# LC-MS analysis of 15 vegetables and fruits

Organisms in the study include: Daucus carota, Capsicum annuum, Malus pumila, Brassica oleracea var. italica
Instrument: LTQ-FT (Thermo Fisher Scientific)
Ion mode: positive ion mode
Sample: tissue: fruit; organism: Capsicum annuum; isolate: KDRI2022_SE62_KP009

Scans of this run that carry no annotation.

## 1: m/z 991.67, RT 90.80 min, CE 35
{478.39, 33%}; {496.38, 100%}; {510.38, 8%}; {599.24, 7%}

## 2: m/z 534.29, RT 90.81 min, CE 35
{283.27, 4%}; {402.52, 9%}; {436.32, 5%}; {475.23, 100%}; {505.79, 4%}; {516.60, 16%}

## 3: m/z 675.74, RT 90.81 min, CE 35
{338.17, 18%}; {361.06, 32%}; {391.05, 50%}; {401.42, 24%}; {602.16, 18%}; {643.34, 17%}
{656.87, 29%}; {657.53, 100%}; {658.40, 38%}; {659.89, 16%}

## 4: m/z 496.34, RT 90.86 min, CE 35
{184.07, 35%}; {478.41, 100%}

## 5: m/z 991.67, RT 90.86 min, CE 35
{478.39, 33%}; {496.35, 100%}; {510.52, 8%}; {599.32, 8%}

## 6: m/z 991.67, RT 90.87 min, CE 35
{478.35, 34%}; {479.38, 32%}; {496.35, 100%}; {497.35, 60%}; {510.43, 8%}; {511.44, 6%}
{599.27, 15%}; {906.41, 3%}

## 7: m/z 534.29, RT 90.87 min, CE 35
{475.17, 100%}; {497.70, 5%}; {498.43, 3%}; {514.83, 3%}; {515.92, 11%}; {516.61, 12%}

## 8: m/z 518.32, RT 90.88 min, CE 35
{431.14, 11%}; {459.34, 100%}; {487.20, 28%}

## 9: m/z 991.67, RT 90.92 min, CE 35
{478.41, 30%}; {496.33, 100%}; {510.47, 6%}; {599.30, 6%}; {932.64, 3%}

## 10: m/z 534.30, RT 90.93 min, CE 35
{282.32, 7%}; {283.82, 4%}; {284.53, 6%}; {361.78, 6%}; {403.01, 4%}; {472.06, 4%}
{475.30, 100%}; {515.62, 4%}; {516.35, 21%}; {517.22, 3%}

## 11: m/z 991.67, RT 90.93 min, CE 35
{478.34, 38%}; {479.43, 21%}; {496.33, 100%}; {497.36, 33%}; {510.47, 8%}; {599.26, 3%}
{600.41, 7%}

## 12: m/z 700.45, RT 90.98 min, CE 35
{212.88, 25%}; {359.31, 100%}; {365.04, 36%}; {524.51, 37%}; {548.19, 26%}; {552.54, 23%}
{596.16, 27%}; {655.52, 26%}; {682.09, 49%}; {683.58, 47%}

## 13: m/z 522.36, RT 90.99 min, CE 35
{184.00, 100%}; {504.38, 76%}

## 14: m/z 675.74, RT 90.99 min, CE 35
{382.96, 31%}; {391.06, 69%}; {392.23, 36%}; {469.20, 34%}; {586.90, 30%}; {594.04, 34%}
{614.98, 48%}; {629.07, 91%}; {657.25, 100%}; {658.36, 45%}

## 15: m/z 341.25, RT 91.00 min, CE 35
{135.01, 4%}; {142.84, 3%}; {173.05, 3%}; {187.08, 6%}; {247.20, 5%}; {285.23, 3%}
{305.29, 3%}; {313.17, 4%}; {323.29, 100%}

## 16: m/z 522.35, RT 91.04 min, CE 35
{184.06, 100%}; {504.38, 60%}

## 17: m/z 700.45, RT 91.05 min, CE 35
{341.28, 71%}; {359.22, 46%}; {397.87, 28%}; {489.62, 40%}; {512.19, 29%}; {605.88, 30%}
{632.39, 34%}; {638.16, 47%}; {681.99, 44%}; {682.78, 100%}

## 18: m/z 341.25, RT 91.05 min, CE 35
{142.90, 3%}; {159.07, 3%}; {168.91, 3%}; {172.91, 8%}; {187.00, 3%}; {247.17, 8%}
{305.27, 6%}; {323.24, 100%}

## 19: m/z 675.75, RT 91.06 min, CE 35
{352.85, 43%}; {391.01, 100%}; {392.30, 49%}; {495.40, 39%}; {513.13, 63%}; {590.95, 71%}
{608.07, 39%}; {616.86, 55%}; {626.07, 57%}; {675.52, 59%}

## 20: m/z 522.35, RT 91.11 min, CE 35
{183.99, 100%}; {504.47, 72%}

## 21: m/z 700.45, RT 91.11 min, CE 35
{325.08, 15%}; {341.36, 15%}; {396.20, 18%}; {403.13, 20%}; {548.78, 17%}; {589.17, 21%}
{600.59, 23%}; {633.47, 27%}; {665.16, 29%}; {682.71, 100%}

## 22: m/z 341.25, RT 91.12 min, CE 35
{120.92, 4%}; {168.92, 4%}; {172.98, 3%}; {187.04, 3%}; {247.13, 4%}; {305.36, 4%}
{323.23, 100%}

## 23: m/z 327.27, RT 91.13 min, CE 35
{128.90, 5%}; {142.84, 3%}; {144.00, 3%}; {214.14, 7%}; {228.16, 4%}; {250.25, 11%}
{282.24, 10%}; {292.27, 5%}; {309.67, 9%}; {310.28, 100%}

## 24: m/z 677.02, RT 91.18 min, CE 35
{243.03, 40%}; {387.28, 36%}; {496.93, 40%}; {517.63, 49%}; {518.38, 42%}; {591.80, 44%}
{609.23, 62%}; {641.21, 36%}; {658.27, 88%}; {659.32, 100%}

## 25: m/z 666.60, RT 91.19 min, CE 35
{219.15, 29%}; {287.13, 69%}; {399.11, 100%}; {554.37, 58%}; {592.41, 35%}; {604.47, 32%}
{607.73, 38%}; {610.54, 28%}; {648.45, 66%}; {649.41, 27%}

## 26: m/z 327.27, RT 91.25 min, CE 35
{214.09, 7%}; {228.10, 4%}; {250.21, 6%}; {282.27, 6%}; {292.26, 5%}; {297.13, 3%}
{309.19, 3%}; {310.19, 100%}

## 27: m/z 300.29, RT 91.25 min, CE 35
{282.21, 100%}

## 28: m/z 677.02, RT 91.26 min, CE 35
{262.16, 23%}; {291.20, 25%}; {518.20, 22%}; {552.79, 16%}; {554.66, 26%}; {573.31, 37%}
{627.33, 28%}; {630.65, 27%}; {658.37, 39%}; {659.65, 100%}

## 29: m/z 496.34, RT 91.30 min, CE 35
{184.04, 29%}; {478.45, 100%}

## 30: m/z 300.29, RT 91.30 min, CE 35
{282.20, 100%}

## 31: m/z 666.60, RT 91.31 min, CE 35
{251.20, 19%}; {287.13, 22%}; {399.03, 30%}; {414.21, 22%}; {434.50, 21%}; {535.36, 61%}
{553.57, 39%}; {610.36, 100%}; {617.32, 25%}; {648.32, 69%}

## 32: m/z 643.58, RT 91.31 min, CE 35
{207.21, 7%}; {335.45, 100%}; {336.33, 22%}; {372.02, 7%}; {379.48, 10%}; {504.47, 8%}
{556.08, 8%}; {574.26, 7%}; {625.35, 24%}; {626.49, 12%}

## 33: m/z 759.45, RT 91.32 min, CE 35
{447.63, 11%}; {463.07, 11%}; {551.34, 24%}; {563.45, 17%}; {584.34, 12%}; {655.15, 11%}
{685.43, 17%}; {740.38, 14%}; {741.47, 100%}; {759.69, 11%}

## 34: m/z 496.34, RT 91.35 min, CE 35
{184.05, 37%}; {478.39, 100%}

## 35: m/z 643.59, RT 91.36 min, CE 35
{330.73, 14%}; {335.44, 100%}; {336.28, 52%}; {371.76, 10%}; {391.33, 18%}; {393.40, 11%}
{540.84, 14%}; {583.30, 19%}; {625.26, 19%}; {626.49, 21%}

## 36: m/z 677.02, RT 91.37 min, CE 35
{300.14, 71%}; {403.41, 33%}; {429.33, 27%}; {568.72, 40%}; {575.16, 42%}; {589.28, 35%}
{627.14, 32%}; {641.31, 41%}; {658.63, 100%}; {660.18, 52%}

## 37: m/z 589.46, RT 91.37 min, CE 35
{219.04, 8%}; {293.18, 34%}; {313.25, 27%}; {433.28, 11%}; {459.36, 19%}; {515.45, 22%}
{544.73, 8%}; {545.36, 100%}; {547.56, 11%}; {571.44, 38%}

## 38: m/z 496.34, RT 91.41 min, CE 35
{184.00, 38%}; {478.36, 100%}

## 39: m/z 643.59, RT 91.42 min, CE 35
{335.48, 100%}; {336.42, 21%}; {417.43, 15%}; {554.67, 9%}; {593.40, 11%}; {594.37, 9%}
{599.77, 14%}; {620.41, 8%}; {625.39, 50%}; {626.20, 13%}

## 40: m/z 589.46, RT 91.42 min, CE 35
{293.01, 29%}; {307.40, 8%}; {313.18, 26%}; {331.08, 10%}; {433.21, 8%}; {459.31, 21%}
{515.28, 19%}; {545.25, 100%}; {547.40, 15%}; {571.41, 56%}

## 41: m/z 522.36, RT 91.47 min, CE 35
{183.99, 100%}; {504.40, 57%}

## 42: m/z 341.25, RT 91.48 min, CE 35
{120.96, 3%}; {134.99, 4%}; {142.99, 4%}; {173.01, 5%}; {247.27, 7%}; {305.30, 5%}
{323.22, 100%}

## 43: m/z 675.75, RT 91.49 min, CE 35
{261.23, 52%}; {323.39, 50%}; {390.95, 83%}; {487.43, 79%}; {527.05, 43%}; {583.58, 59%}
{629.25, 45%}; {657.45, 100%}; {658.44, 77%}; {675.97, 59%}

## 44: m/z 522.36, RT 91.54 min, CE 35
{184.02, 100%}; {504.38, 68%}

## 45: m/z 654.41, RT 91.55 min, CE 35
{200.88, 5%}; {333.35, 5%}; {373.25, 26%}; {383.36, 5%}; {389.24, 9%}; {401.27, 9%}
{440.13, 5%}; {618.61, 4%}; {635.52, 100%}; {636.45, 76%}

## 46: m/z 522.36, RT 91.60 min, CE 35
{183.96, 100%}; {504.42, 72%}

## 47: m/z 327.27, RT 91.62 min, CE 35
{213.98, 5%}; {228.12, 5%}; {250.12, 8%}; {282.26, 8%}; {292.19, 6%}; {300.29, 4%}
{309.18, 3%}; {310.20, 100%}

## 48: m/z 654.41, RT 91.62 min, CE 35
{265.20, 6%}; {373.21, 22%}; {383.41, 7%}; {389.19, 4%}; {403.18, 4%}; {538.16, 5%}
{600.79, 4%}; {618.26, 8%}; {635.59, 100%}; {636.61, 56%}

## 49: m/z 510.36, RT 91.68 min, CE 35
{314.89, 100%}; {331.23, 41%}; {408.36, 37%}; {413.52, 37%}; {419.62, 34%}; {450.38, 61%}
{478.97, 68%}; {491.98, 64%}; {492.76, 76%}; {496.76, 49%}

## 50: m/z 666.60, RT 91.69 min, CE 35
{309.24, 81%}; {374.02, 58%}; {452.38, 98%}; {535.12, 73%}; {553.34, 86%}; {592.16, 56%}
{599.83, 65%}; {606.68, 100%}; {626.84, 69%}; {648.12, 56%}

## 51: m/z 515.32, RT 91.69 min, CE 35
{269.25, 21%}; {321.37, 31%}; {353.18, 75%}; {427.18, 25%}; {467.46, 37%}; {469.15, 19%}
{477.61, 21%}; {479.49, 27%}; {487.42, 30%}; {497.35, 100%}

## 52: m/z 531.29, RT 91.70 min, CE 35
{255.23, 22%}; {297.23, 13%}; {325.16, 12%}; {387.38, 13%}; {419.46, 12%}; {488.71, 14%}
{503.55, 13%}; {512.52, 15%}; {513.36, 100%}; {514.29, 34%}

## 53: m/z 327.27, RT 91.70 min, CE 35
{214.03, 5%}; {250.11, 8%}; {282.21, 11%}; {292.25, 4%}; {310.17, 100%}

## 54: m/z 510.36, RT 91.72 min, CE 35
{197.01, 25%}; {266.84, 20%}; {313.21, 18%}; {331.04, 47%}; {464.22, 24%}; {466.33, 25%}
{477.93, 57%}; {491.07, 19%}; {492.53, 100%}; {493.16, 44%}

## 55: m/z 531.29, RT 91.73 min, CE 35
{415.35, 53%}; {418.87, 46%}; {473.57, 40%}; {485.19, 60%}; {485.91, 46%}; {487.46, 39%}
{500.11, 34%}; {512.92, 82%}; {513.58, 72%}; {522.01, 100%}

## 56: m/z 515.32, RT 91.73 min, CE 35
{202.88, 28%}; {258.94, 66%}; {307.28, 34%}; {353.14, 100%}; {394.56, 22%}; {469.50, 29%}
{472.82, 29%}; {474.21, 39%}; {496.99, 63%}; {498.36, 46%}

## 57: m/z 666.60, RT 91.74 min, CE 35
{286.90, 32%}; {309.60, 17%}; {535.08, 32%}; {553.32, 27%}; {556.13, 35%}; {610.41, 24%}
{620.30, 45%}; {635.71, 25%}; {648.10, 100%}; {649.28, 70%}

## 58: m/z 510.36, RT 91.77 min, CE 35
{271.29, 44%}; {372.22, 35%}; {408.35, 35%}; {436.13, 100%}; {449.04, 38%}; {450.18, 78%}
{467.96, 37%}; {474.55, 42%}; {479.26, 79%}; {492.08, 69%}

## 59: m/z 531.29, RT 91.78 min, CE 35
{248.84, 21%}; {280.65, 19%}; {282.40, 26%}; {309.27, 30%}; {403.30, 18%}; {406.70, 14%}
{485.27, 40%}; {487.58, 20%}; {490.23, 15%}; {513.33, 100%}

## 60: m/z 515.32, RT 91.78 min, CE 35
{169.09, 18%}; {184.84, 20%}; {259.05, 21%}; {314.05, 13%}; {343.18, 13%}; {353.36, 76%}
{354.45, 14%}; {385.10, 15%}; {441.21, 17%}; {497.01, 100%}

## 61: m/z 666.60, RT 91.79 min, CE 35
{287.40, 54%}; {362.56, 16%}; {435.38, 14%}; {520.94, 15%}; {534.76, 47%}; {553.38, 31%}
{610.42, 32%}; {630.40, 16%}; {635.53, 19%}; {648.64, 100%}

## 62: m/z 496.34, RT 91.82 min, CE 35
{183.99, 39%}; {478.33, 100%}

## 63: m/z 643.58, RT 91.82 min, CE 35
{223.14, 7%}; {310.92, 10%}; {335.48, 100%}; {336.44, 14%}; {371.24, 9%}; {499.54, 7%}
{545.34, 7%}; {565.90, 9%}; {625.39, 31%}; {626.32, 11%}

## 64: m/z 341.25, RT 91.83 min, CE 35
{175.05, 4%}; {301.36, 5%}; {307.34, 4%}; {325.20, 100%}

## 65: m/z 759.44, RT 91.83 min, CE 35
{493.59, 23%}; {527.23, 25%}; {565.71, 58%}; {583.32, 28%}; {584.35, 23%}; {618.63, 26%}
{655.40, 20%}; {685.38, 22%}; {740.86, 53%}; {741.63, 100%}

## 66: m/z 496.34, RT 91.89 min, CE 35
{183.99, 38%}; {478.38, 100%}

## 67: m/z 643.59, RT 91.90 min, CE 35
{220.95, 8%}; {308.47, 7%}; {335.42, 100%}; {336.48, 25%}; {355.44, 7%}; {394.51, 7%}
{509.28, 11%}; {569.28, 7%}; {624.93, 12%}; {625.61, 10%}

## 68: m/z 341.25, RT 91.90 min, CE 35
{123.01, 4%}; {137.13, 4%}; {175.00, 4%}; {307.16, 5%}; {325.19, 100%}

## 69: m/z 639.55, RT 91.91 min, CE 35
{327.31, 12%}; {371.36, 14%}; {387.34, 34%}; {389.31, 82%}; {404.91, 11%}; {406.93, 21%}
{563.87, 11%}; {611.44, 38%}; {621.45, 100%}; {622.19, 13%}

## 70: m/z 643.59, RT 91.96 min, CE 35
{274.51, 10%}; {335.35, 100%}; {336.31, 35%}; {355.54, 10%}; {468.41, 9%}; {512.70, 10%}
{585.27, 13%}; {599.42, 9%}; {609.10, 21%}; {625.53, 41%}

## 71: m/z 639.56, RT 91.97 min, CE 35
{327.30, 20%}; {369.06, 13%}; {371.17, 20%}; {388.74, 17%}; {389.36, 62%}; {407.02, 30%}
{579.41, 16%}; {598.35, 13%}; {611.41, 13%}; {621.41, 100%}

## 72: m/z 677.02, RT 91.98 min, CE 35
{283.39, 32%}; {309.25, 29%}; {361.42, 25%}; {460.99, 25%}; {544.07, 28%}; {594.44, 24%}
{603.47, 53%}; {640.06, 33%}; {658.17, 91%}; {659.70, 100%}

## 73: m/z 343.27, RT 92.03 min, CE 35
{109.03, 4%}; {123.09, 3%}; {247.27, 4%}; {301.32, 3%}; {307.29, 7%}; {325.20, 100%}

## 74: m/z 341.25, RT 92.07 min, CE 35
{120.91, 3%}; {169.11, 4%}; {172.94, 3%}; {227.98, 4%}; {229.02, 3%}; {247.15, 7%}
{299.27, 3%}; {305.15, 7%}; {323.19, 100%}

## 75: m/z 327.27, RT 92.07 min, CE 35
{128.89, 3%}; {143.09, 4%}; {214.04, 6%}; {228.15, 4%}; {249.16, 3%}; {250.17, 6%}
{282.19, 8%}; {310.20, 100%}

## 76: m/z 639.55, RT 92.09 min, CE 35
{204.72, 12%}; {335.64, 10%}; {340.39, 10%}; {369.32, 13%}; {389.24, 83%}; {406.66, 35%}
{520.09, 11%}; {611.37, 14%}; {621.37, 100%}; {622.53, 11%}

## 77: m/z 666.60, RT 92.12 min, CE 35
{335.51, 50%}; {535.21, 79%}; {581.17, 59%}; {600.89, 40%}; {609.32, 100%}; {610.17, 37%}
{620.11, 45%}; {623.12, 51%}; {648.59, 98%}; {649.57, 38%}

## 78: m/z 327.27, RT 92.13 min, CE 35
{128.99, 3%}; {144.01, 4%}; {214.12, 6%}; {228.17, 5%}; {250.19, 8%}; {279.23, 3%}
{282.24, 9%}; {292.27, 4%}; {300.20, 3%}; {310.20, 100%}

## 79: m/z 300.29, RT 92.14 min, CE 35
{282.19, 100%}

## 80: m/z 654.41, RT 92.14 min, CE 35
{283.41, 4%}; {355.39, 4%}; {369.24, 7%}; {371.45, 5%}; {383.29, 4%}; {387.12, 24%}
{401.26, 5%}; {403.29, 5%}; {635.59, 100%}; {636.59, 54%}

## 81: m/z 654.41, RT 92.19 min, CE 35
{265.49, 7%}; {383.55, 8%}; {387.18, 37%}; {389.45, 7%}; {401.16, 12%}; {407.02, 6%}
{443.33, 6%}; {618.72, 12%}; {635.64, 100%}; {636.63, 58%}

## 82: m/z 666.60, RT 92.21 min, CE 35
{287.21, 59%}; {327.15, 32%}; {328.34, 34%}; {522.07, 36%}; {551.24, 26%}; {553.55, 42%}
{603.20, 29%}; {610.58, 50%}; {621.66, 36%}; {648.50, 100%}

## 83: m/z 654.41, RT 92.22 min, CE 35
{285.79, 5%}; {323.31, 5%}; {371.42, 4%}; {383.26, 11%}; {387.11, 21%}; {400.30, 4%}
{401.28, 5%}; {407.19, 6%}; {635.60, 100%}; {636.65, 69%}

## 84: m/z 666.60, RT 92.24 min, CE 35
{269.07, 11%}; {287.09, 100%}; {429.10, 10%}; {535.14, 26%}; {537.35, 13%}; {607.20, 9%}
{621.18, 9%}; {635.65, 20%}; {649.38, 84%}; {650.56, 26%}

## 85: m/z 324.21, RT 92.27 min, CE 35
{212.03, 3%}; {268.17, 100%}

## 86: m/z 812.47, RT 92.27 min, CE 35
{632.36, 13%}; {650.42, 100%}

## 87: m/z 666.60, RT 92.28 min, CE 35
{287.00, 76%}; {406.54, 16%}; {439.35, 19%}; {535.06, 100%}; {551.37, 20%}; {590.95, 14%}
{593.03, 27%}; {607.50, 13%}; {628.75, 14%}; {649.56, 60%}

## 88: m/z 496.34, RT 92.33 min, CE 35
{183.99, 33%}; {440.28, 6%}; {478.36, 100%}

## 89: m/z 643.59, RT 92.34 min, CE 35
{223.13, 10%}; {333.33, 20%}; {335.34, 100%}; {336.25, 51%}; {337.13, 11%}; {361.57, 12%}
{550.14, 15%}; {567.44, 10%}; {594.02, 22%}; {625.43, 26%}

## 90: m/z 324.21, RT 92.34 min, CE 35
{268.13, 100%}

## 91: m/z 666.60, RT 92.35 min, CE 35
{195.18, 18%}; {287.04, 67%}; {425.40, 14%}; {436.99, 15%}; {447.19, 20%}; {507.20, 14%}
{535.19, 39%}; {536.02, 15%}; {649.52, 100%}; {650.57, 24%}

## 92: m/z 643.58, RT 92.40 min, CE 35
{335.41, 100%}; {336.29, 42%}; {336.92, 8%}; {391.50, 8%}; {464.69, 10%}; {474.00, 8%}
{565.69, 8%}; {608.14, 7%}; {625.36, 20%}; {643.24, 9%}

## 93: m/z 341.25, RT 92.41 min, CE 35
{108.97, 4%}; {122.99, 3%}; {249.20, 3%}; {301.17, 3%}; {307.20, 7%}; {325.18, 100%}

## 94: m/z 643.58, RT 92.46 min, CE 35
{267.10, 4%}; {287.77, 4%}; {335.48, 100%}; {336.52, 44%}; {513.25, 5%}; {555.54, 4%}
{569.28, 6%}; {597.32, 5%}; {625.32, 6%}; {626.47, 5%}

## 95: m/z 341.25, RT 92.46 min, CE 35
{121.05, 4%}; {142.99, 4%}; {168.98, 3%}; {172.95, 5%}; {211.03, 3%}; {247.26, 3%}
{305.15, 7%}; {323.23, 100%}

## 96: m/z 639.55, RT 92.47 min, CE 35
{371.17, 50%}; {389.30, 54%}; {406.85, 50%}; {593.06, 18%}; {593.68, 19%}; {603.10, 21%}
{611.61, 48%}; {620.60, 24%}; {621.45, 100%}; {622.44, 14%}

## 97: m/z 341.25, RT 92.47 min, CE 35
{108.98, 4%}; {123.07, 4%}; {301.22, 6%}; {307.35, 3%}; {325.20, 100%}

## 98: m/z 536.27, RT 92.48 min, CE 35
{263.06, 4%}; {265.16, 5%}; {384.99, 10%}; {398.98, 10%}; {505.19, 100%}; {517.63, 4%}
{518.39, 7%}

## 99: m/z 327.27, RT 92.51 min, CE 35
{214.11, 5%}; {228.18, 5%}; {250.19, 8%}; {282.28, 7%}; {292.26, 4%}; {310.19, 100%}

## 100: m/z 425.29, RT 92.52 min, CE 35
{261.14, 21%}; {263.29, 20%}; {315.23, 11%}; {331.33, 18%}; {335.26, 13%}; {341.20, 23%}
{359.27, 98%}; {371.21, 43%}; {389.26, 50%}; {407.16, 100%}

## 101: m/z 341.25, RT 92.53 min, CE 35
{108.95, 3%}; {121.05, 5%}; {135.11, 4%}; {142.97, 4%}; {168.96, 3%}; {173.00, 7%}
{247.25, 6%}; {295.15, 4%}; {305.26, 6%}; {323.24, 100%}

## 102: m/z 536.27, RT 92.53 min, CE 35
{263.03, 3%}; {383.21, 3%}; {385.06, 10%}; {399.10, 7%}; {487.19, 6%}; {505.10, 100%}
{518.52, 5%}

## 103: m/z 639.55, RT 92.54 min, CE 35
{219.14, 10%}; {369.04, 14%}; {387.22, 12%}; {389.29, 73%}; {406.46, 13%}; {593.19, 11%}
{603.33, 12%}; {611.56, 29%}; {621.26, 100%}; {622.14, 15%}

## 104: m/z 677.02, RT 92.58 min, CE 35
{390.30, 38%}; {487.56, 35%}; {546.96, 43%}; {612.99, 30%}; {633.74, 32%}; {641.20, 100%}
{657.56, 40%}; {658.58, 100%}; {659.42, 97%}; {660.29, 34%}

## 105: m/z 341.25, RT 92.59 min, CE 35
{120.94, 3%}; {135.08, 4%}; {158.98, 4%}; {173.09, 5%}; {247.28, 6%}; {295.20, 4%}
{305.29, 6%}; {323.21, 100%}

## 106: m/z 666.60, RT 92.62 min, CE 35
{236.96, 29%}; {387.07, 52%}; {387.69, 53%}; {397.70, 32%}; {415.39, 36%}; {438.22, 35%}
{593.36, 31%}; {606.40, 30%}; {610.65, 51%}; {648.55, 100%}

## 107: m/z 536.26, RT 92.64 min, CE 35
{263.11, 5%}; {265.22, 4%}; {383.17, 3%}; {385.01, 5%}; {398.98, 8%}; {490.52, 3%}
{505.13, 100%}; {517.66, 3%}; {518.43, 6%}

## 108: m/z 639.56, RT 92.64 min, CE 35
{300.97, 8%}; {369.34, 16%}; {371.27, 18%}; {387.17, 13%}; {389.23, 64%}; {406.82, 55%}
{511.50, 9%}; {608.23, 7%}; {611.61, 17%}; {621.47, 100%}

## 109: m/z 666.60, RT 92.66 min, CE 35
{287.04, 33%}; {387.12, 100%}; {535.49, 30%}; {547.39, 29%}; {576.91, 29%}; {599.60, 40%}
{610.44, 65%}; {617.26, 24%}; {620.15, 21%}; {648.26, 53%}

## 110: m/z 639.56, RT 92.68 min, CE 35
{201.11, 11%}; {371.18, 18%}; {387.27, 33%}; {389.26, 64%}; {397.28, 14%}; {406.91, 48%}
{576.46, 21%}; {611.49, 31%}; {621.46, 100%}; {622.31, 13%}

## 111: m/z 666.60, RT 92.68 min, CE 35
{249.41, 13%}; {255.27, 13%}; {287.08, 26%}; {420.49, 21%}; {433.21, 21%}; {468.39, 14%}
{535.26, 18%}; {605.42, 24%}; {612.43, 19%}; {649.36, 100%}

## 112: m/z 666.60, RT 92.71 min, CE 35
{235.16, 30%}; {287.11, 100%}; {371.49, 26%}; {451.31, 17%}; {535.12, 45%}; {581.35, 30%}
{605.24, 16%}; {611.53, 32%}; {631.04, 21%}; {649.32, 91%}

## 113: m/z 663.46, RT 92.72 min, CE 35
{551.29, 54%}; {607.31, 100%}

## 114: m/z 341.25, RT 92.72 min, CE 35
{108.92, 4%}; {123.00, 7%}; {136.97, 4%}; {175.04, 4%}; {297.08, 3%}; {301.25, 4%}
{307.27, 4%}; {325.19, 100%}

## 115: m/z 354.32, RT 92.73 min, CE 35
{295.24, 5%}; {313.18, 100%}; {331.07, 39%}; {336.21, 19%}

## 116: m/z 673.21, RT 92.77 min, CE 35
{409.57, 30%}; {411.24, 33%}; {491.29, 25%}; {563.11, 27%}; {614.53, 25%}; {623.23, 60%}
{629.42, 37%}; {654.46, 73%}; {655.22, 100%}; {656.01, 31%}

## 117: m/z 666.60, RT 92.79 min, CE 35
{287.15, 73%}; {288.19, 32%}; {369.21, 73%}; {419.32, 33%}; {475.43, 27%}; {528.32, 32%}
{535.13, 29%}; {547.03, 31%}; {555.44, 29%}; {649.51, 100%}

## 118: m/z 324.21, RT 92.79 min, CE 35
{212.10, 3%}; {268.13, 100%}
